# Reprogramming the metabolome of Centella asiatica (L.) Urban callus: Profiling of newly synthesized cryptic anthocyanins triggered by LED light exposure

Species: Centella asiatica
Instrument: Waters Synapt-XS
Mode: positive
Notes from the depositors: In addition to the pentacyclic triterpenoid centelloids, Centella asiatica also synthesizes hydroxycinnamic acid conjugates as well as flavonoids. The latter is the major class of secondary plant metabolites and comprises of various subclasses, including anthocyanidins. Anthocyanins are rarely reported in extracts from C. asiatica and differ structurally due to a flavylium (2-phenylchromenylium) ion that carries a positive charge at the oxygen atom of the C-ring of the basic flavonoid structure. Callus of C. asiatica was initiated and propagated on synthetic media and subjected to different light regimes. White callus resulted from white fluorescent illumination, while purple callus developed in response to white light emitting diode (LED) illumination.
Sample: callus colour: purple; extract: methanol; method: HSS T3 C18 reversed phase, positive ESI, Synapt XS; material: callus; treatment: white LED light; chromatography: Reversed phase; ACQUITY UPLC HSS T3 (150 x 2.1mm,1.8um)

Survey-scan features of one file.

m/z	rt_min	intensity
333.061	0.82	2.5e2
294.880	0.82	4.4e2
447.021	0.82	3.3e2
241.052	0.83	4.8e2
221.044	0.83	4.7e2
171.032	0.83	4.1e2
312.852	0.83	2.7e2
430.826	0.83	2.4e2
300.121	0.83	2.2e2
299.017	0.83	6.9e2
279.118	0.83	4.9e2
446.799	0.83	4.1e2
336.980	0.83	3.9e2
544.786	0.83	2.7e2
279.073	0.84	5.7e2
216.083	0.84	3.8e2
336.976	0.84	3.3e2
176.909	0.84	3.0e2
320.994	0.84	6.7e2
358.218	0.84	4.9e2
305.017	0.84	3.8e2
357.991	0.84	2.4e2
207.032	0.84	6.8e2
266.184	0.84	3.5e2
323.965	0.85	2.7e2
225.008	0.85	2.7e2
173.107	0.87	3.4e2
275.076	0.88	4.0e2
290.171	0.88	3.4e2
395.092	0.88	2.1e2
280.116	0.89	2.8e2
231.117	0.89	5.4e2
309.082	0.89	3.6e2
285.037	0.89	2.4e2
215.038	0.89	2.2e2
282.140	0.90	5.2e2
164.086	0.90	3.8e2
246.204	0.90	2.0e2
252.130	0.90	6.5e2
302.114	0.90	6.0e2
302.118	0.91	5.7e2
237.059	0.91	2.6e2
148.091	0.91	2.2e2
243.166	0.91	5.0e2
127.050	0.91	2.9e2
649.274	0.92	5.5e2
432.208	0.92	5.4e2
262.123	0.92	3.1e2
688.250	0.92	2.6e2
446.169	0.92	2.4e2
309.154	0.92	6.3e2
156.090	0.92	5.5e2
199.077	0.92	4.5e2
490.223	0.92	3.4e2
181.065	0.92	3.4e2
448.214	0.92	3.4e2
423.128	0.92	3.3e2
849.300	0.92	3.1e2
509.192	0.92	3.0e2
193.067	0.92	2.8e2
347.123	0.92	2.8e2
235.078	0.92	2.5e2
223.048	0.92	2.0e2
186.139	0.92	5.4e2
684.312	0.92	3.4e2
723.266	0.92	3.3e2
448.204	0.92	3.2e2
211.077	0.92	3.0e2
235.082	0.92	2.8e2
689.251	0.92	2.2e2
284.105	0.93	7.0e2
262.127	0.93	3.5e2
304.189	0.93	3.4e2
344.171	0.93	2.6e2
723.250	0.93	2.2e2
308.083	0.93	2.5e2
277.055	0.93	2.2e2
405.043	0.93	4.3e2
164.088	0.94	5.4e2
225.143	0.94	4.2e2
358.167	0.94	3.6e2
282.609	0.94	3.1e2
265.134	0.94	3.8e2
424.180	0.95	4.9e2
481.180	0.95	2.8e2
187.093	0.95	2.5e2
261.023	0.95	2.4e2
189.174	0.95	2.3e2
325.188	0.95	3.9e2
280.118	0.95	3.4e2
249.065	0.95	2.4e2
213.103	0.96	6.3e2
373.209	0.96	5.9e2
173.106	0.96	4.9e2
144.080	0.96	4.0e2
206.103	0.96	4.0e2
517.059	0.96	3.8e2
267.037	0.96	2.9e2
482.076	0.96	3.2e2
517.054	0.96	2.6e2
242.131	0.96	2.5e2
274.115	0.96	2.2e2
310.141	0.96	5.5e2
351.099	0.96	5.1e2
348.100	0.96	4.1e2
266.147	0.97	6.9e2
162.091	0.97	4.5e2
263.151	0.97	3.3e2
307.072	0.97	6.2e2
726.151	0.97	2.8e2
244.154	0.98	3.9e2
187.055	0.98	3.8e2
594.277	0.98	2.7e2
689.196	0.98	2.4e2
220.103	0.98	6.7e2
448.206	0.98	5.8e2
247.160	0.98	4.7e2
272.111	0.98	4.5e2
434.219	0.98	4.0e2
564.262	0.98	2.9e2
388.216	0.98	6.5e2
705.256	0.98	6.3e2
293.086	0.98	3.9e2
268.108	0.98	3.8e2
723.240	0.98	3.1e2
707.292	0.98	3.0e2
707.266	0.98	3.0e2
433.209	0.98	2.9e2
168.081	0.98	2.6e2
487.209	0.99	4.1e2
526.173	0.99	3.2e2
666.303	0.99	2.9e2
264.079	0.99	2.2e2
187.091	0.99	2.2e2
271.103	0.99	6.2e2
649.275	0.99	5.3e2
205.134	0.99	4.2e2
216.114	0.99	2.5e2
477.260	0.99	2.2e2
414.194	0.99	2.1e2
259.105	0.99	2.0e2
245.099	1.00	6.6e2
209.120	1.00	6.5e2
476.185	1.00	5.4e2
219.152	1.00	3.5e2
505.232	1.00	2.5e2
372.220	1.00	6.1e2
478.201	1.00	4.6e2
267.133	1.00	4.2e2
687.225	1.00	4.2e2
263.111	1.00	3.9e2
244.110	1.00	3.2e2
477.240	1.00	3.0e2
291.153	1.00	2.2e2
277.127	1.00	6.8e2
472.245	1.00	6.4e2
373.206	1.00	5.6e2
430.229	1.00	5.4e2
244.115	1.00	4.1e2
174.102	1.00	4.0e2
328.186	1.00	3.9e2
385.189	1.00	3.7e2
217.143	1.00	3.6e2
784.376	1.00	3.6e2
263.109	1.00	3.5e2
687.252	1.00	2.8e2
347.129	1.00	2.0e2
224.149	1.01	3.8e2
472.236	1.01	3.5e2
118.095	1.01	3.1e2
343.201	1.01	3.0e2
526.167	1.01	2.9e2
867.332	1.01	2.4e2
255.120	1.01	2.1e2
288.134	1.01	2.0e2
284.121	1.01	4.4e2
298.177	1.01	4.1e2
404.212	1.01	3.5e2
365.258	1.01	2.6e2
204.163	1.01	2.2e2
527.201	1.01	5.9e2
454.182	1.01	2.3e2
454.191	1.02	3.1e2
287.159	1.02	2.4e2
204.151	1.02	3.2e2
696.284	1.02	2.7e2
216.107	1.02	2.5e2
224.144	1.02	2.5e2
242.110	1.02	2.1e2
723.264	1.03	6.4e2
261.060	1.03	5.0e2
248.080	1.03	4.9e2
260.078	1.03	3.9e2
702.327	1.03	2.8e2
447.231	1.03	2.6e2
594.240	1.03	2.4e2
650.275	1.03	2.2e2
253.086	1.03	2.0e2
221.046	1.03	6.3e2
707.283	1.03	5.7e2
231.120	1.03	4.7e2
184.090	1.03	3.9e2
418.191	1.03	3.2e2
594.215	1.03	2.2e2
156.091	1.04	6.1e2
362.187	1.04	5.2e2
467.121	1.04	4.8e2
346.076	1.04	4.4e2
373.212	1.04	2.1e2
446.180	1.04	2.0e2
189.148	1.04	6.3e2
462.226	1.04	4.7e2
482.069	1.04	3.6e2
271.102	1.04	3.4e2
304.138	1.04	2.0e2
222.112	1.05	2.8e2
354.139	1.05	3.8e2
525.216	1.05	3.4e2
525.711	1.05	2.5e2
341.223	1.05	2.2e2
164.089	1.05	5.6e2
517.056	1.05	2.5e2
260.075	1.06	3.2e2
482.075	1.06	3.0e2
449.210	1.06	2.6e2
385.116	1.06	2.1e2
411.133	1.06	2.0e2
273.110	1.06	2.0e2
148.072	1.06	2.5e2
189.151	1.06	5.1e2
476.197	1.06	2.0e2
533.203	1.07	2.8e2
307.125	1.08	2.4e2
707.293	1.08	2.9e2
164.087	1.08	4.8e2
169.051	1.08	4.7e2
525.209	1.09	2.9e2
286.117	1.09	2.8e2
482.079	1.10	2.6e2
273.107	1.10	2.4e2
385.123	1.10	2.2e2
258.132	1.10	4.8e2
261.060	1.10	4.4e2
525.228	1.10	2.3e2
284.117	1.10	2.3e2
201.069	1.10	5.8e2
418.196	1.10	2.1e2
476.206	1.11	2.4e2
201.072	1.11	5.5e2
176.124	1.11	4.2e2
489.228	1.11	2.1e2
354.137	1.12	3.3e2
249.066	1.12	2.2e2
281.092	1.12	2.0e2
172.076	1.14	5.4e2
723.256	1.14	3.7e2
418.191	1.14	2.0e2
343.158	1.14	4.8e2
490.211	1.14	3.7e2
220.049	1.14	2.2e2
489.244	1.14	2.0e2
522.250	1.14	4.2e2
271.106	1.15	2.6e2
148.076	1.15	2.0e2
163.074	1.16	4.0e2
261.064	1.16	3.6e2
342.170	1.16	3.1e2
258.134	1.16	3.1e2
525.212	1.16	2.9e2
490.222	1.17	4.4e2
326.143	1.17	3.0e2
235.142	1.18	3.6e2
476.209	1.18	2.1e2
384.129	1.18	2.1e2
462.231	1.18	3.0e2
384.112	1.18	2.6e2
219.116	1.18	2.2e2
696.286	1.18	2.1e2
248.080	1.18	2.0e2
215.035	1.19	4.7e2
203.165	1.19	2.9e2
286.119	1.19	2.8e2
533.203	1.19	2.6e2
384.121	1.19	3.2e2
362.129	1.19	3.1e2
707.291	1.19	2.0e2
343.154	1.19	4.2e2
489.228	1.19	2.3e2
342.168	1.20	2.5e2
702.331	1.20	2.4e2
533.207	1.21	3.0e2
557.169	1.21	2.3e2
217.102	1.22	2.3e2
362.127	1.23	3.2e2
277.124	1.23	3.1e2
354.146	1.23	2.6e2
462.247	1.23	2.6e2
271.099	1.23	2.1e2
273.101	1.23	2.1e2
462.227	1.24	3.2e2
261.060	1.24	4.0e2
289.117	1.24	3.5e2
490.223	1.25	3.1e2
203.169	1.25	2.3e2
284.121	1.25	5.5e2
305.054	1.25	5.3e2
462.237	1.25	3.1e2
221.045	1.25	2.0e2
164.089	1.26	3.2e2
189.151	1.26	2.7e2
384.184	1.26	2.5e2
281.095	1.26	2.4e2
432.216	1.26	6.8e2
490.240	1.26	2.3e2
163.073	1.27	2.2e2
351.100	1.27	2.6e2
156.089	1.28	3.6e2
490.219	1.28	2.7e2
187.086	1.28	2.1e2
258.129	1.28	2.0e2
343.158	1.29	2.6e2
446.235	1.29	2.3e2
343.153	1.29	2.5e2
245.096	1.30	3.5e2
189.154	1.30	2.0e2
263.190	1.30	2.6e2
493.214	1.30	2.0e2
146.106	1.30	3.3e2
522.255	1.31	3.9e2
462.243	1.31	3.5e2
622.305	1.31	3.0e2
490.228	1.31	2.2e2
448.199	1.31	2.5e2
533.200	1.31	2.2e2
467.123	1.31	2.0e2
384.181	1.32	2.8e2
164.086	1.32	2.4e2
298.173	1.32	2.4e2
446.226	1.32	2.6e2
280.122	1.32	2.3e2
546.246	1.32	2.2e2
330.169	1.32	2.5e2
622.319	1.32	2.1e2
191.118	1.33	3.5e2
446.218	1.33	3.2e2
252.074	1.33	2.7e2
446.191	1.33	2.1e2
384.186	1.34	2.2e2
201.071	1.35	3.6e2
261.061	1.35	3.3e2
305.055	1.36	2.9e2
343.148	1.36	2.4e2
191.121	1.37	4.1e2
522.249	1.37	2.9e2
164.089	1.37	2.0e2
446.225	1.38	2.4e2
366.142	1.39	2.7e2
166.068	1.39	2.5e2
209.072	1.39	2.3e2
189.141	1.40	6.5e2
203.069	1.40	2.5e2
252.076	1.40	6.3e2
163.074	1.40	2.5e2
249.083	1.40	3.6e2
305.054	1.41	5.4e2
231.068	1.41	3.4e2
172.076	1.41	6.8e2
348.102	1.41	4.9e2
373.202	1.41	3.0e2
373.215	1.41	2.2e2
261.061	1.42	2.1e2
231.117	1.42	5.5e2
543.172	1.42	3.5e2
304.141	1.42	2.3e2
231.121	1.43	3.2e2
217.101	1.43	6.8e2
231.010	1.43	3.9e2
248.079	1.43	3.8e2
366.138	1.43	2.8e2
491.214	1.45	2.3e2
383.110	1.45	3.4e2
382.111	1.47	3.6e2
191.120	1.47	3.0e2
256.154	1.47	2.7e2
252.129	1.48	2.2e2
543.192	1.48	2.0e2
382.118	1.48	3.8e2
256.150	1.48	3.1e2
180.102	1.48	3.7e2
280.123	1.48	2.2e2
224.146	1.48	2.0e2
219.047	1.49	3.5e2
491.206	1.49	3.6e2
203.071	1.50	2.3e2
204.109	1.51	2.2e2
158.096	1.51	4.0e2
248.083	1.51	2.1e2
226.173	1.52	2.8e2
460.245	1.53	4.7e2
524.235	1.53	2.6e2
